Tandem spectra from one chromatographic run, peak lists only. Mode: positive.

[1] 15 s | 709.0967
- tall (> 30 %): 622.029
- medium (10–30 %): 623.032 / 88.076
- short (≤ 10 %): 540.007 / 624.034 / 397.111 / 365.103 / 477.997 / 558.027 / 89.079 / 381.138 / 475.994

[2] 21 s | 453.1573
- tall (> 30 %): 245.063 / 231.084
- medium (10–30 %): 246.067
- short (≤ 10 %): 247.077 / 232.089 / 265.062 / 245.012 / 177.007

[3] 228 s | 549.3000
- tall (> 30 %): 260.138 / 215.117 / 413.750 / 302.161 / 257.141 / 243.112 / 169.097 / 201.069
- medium (10–30 %): 414.253 / 525.339 / 141.102 / 173.073 / 296.160 / 187.123 / 336.149 / 367.235 / 298.174 / 395.227

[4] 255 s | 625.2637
- tall (> 30 %): 622.029
- medium (10–30 %): 623.032 / 540.006
- short (≤ 10 %): 477.990 / 558.017 / 475.995 / 393.971 / 455.985 / 541.008 / 413.978 / 331.952 / 415.973

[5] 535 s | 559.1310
- tall (> 30 %): 559.132
- medium (10–30 %): 223.065 / 225.059
- short (≤ 10 %): 357.062 / 285.010 / 287.006 / 224.067 / 227.043 / 301.213

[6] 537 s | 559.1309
- tall (> 30 %): 559.130
- short (≤ 10 %): 357.067 / 300.069 / 225.045 / 301.059 / 223.062 / 358.067 / 299.061 / 287.011 / 224.066

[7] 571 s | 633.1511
- tall (> 30 %): 633.150
- medium (10–30 %): 357.067
- short (≤ 10 %): 223.064 / 299.059 / 355.069 / 225.056 / 356.068 / 301.061 / 285.008 / 358.065 / 361.029 / 286.009 / 224.063 / 300.066 / 287.008 / 373.104 / 360.029 / 374.092

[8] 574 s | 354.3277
- tall (> 30 %): 88.076
- medium (10–30 %): 61.014 / 77.006 / 85.099

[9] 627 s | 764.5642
- tall (> 30 %): 764.565 / 184.073
- short (≤ 10 %): 185.076 / 761.584 / 762.593 / 186.078 / 760.579 / 482.307

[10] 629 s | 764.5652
- tall (> 30 %): 764.565 / 184.073
- medium (10–30 %): 185.075
- short (≤ 10 %): 761.590 / 762.591 / 186.076 / 760.594 / 124.996

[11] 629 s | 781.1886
- tall (> 30 %): 781.188
- medium (10–30 %): 184.073 / 357.067
- short (≤ 10 %): 356.069 / 355.066 / 299.061 / 431.086 / 373.096 / 359.027 / 300.062 / 223.063 / 146.981 / 361.026 / 301.059 / 358.068 / 285.009 / 225.059 / 723.499

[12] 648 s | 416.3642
- tall (> 30 %): 151.075 / 150.067 / 416.365
- medium (10–30 %): 191.107 / 152.080
- short (≤ 10 %): 163.075 / 177.092 / 149.094 / 122.072 / 161.095 / 192.108 / 123.080 / 163.112 / 135.079 / 164.079 / 80.948 / 107.050 / 219.138

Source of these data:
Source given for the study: food metagenome
Mass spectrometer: maXis
Material: food and beverage
Method: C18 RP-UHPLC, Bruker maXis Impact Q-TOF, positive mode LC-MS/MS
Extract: ethanol
Dataset: Global Foodomics dataset 3500
Accession: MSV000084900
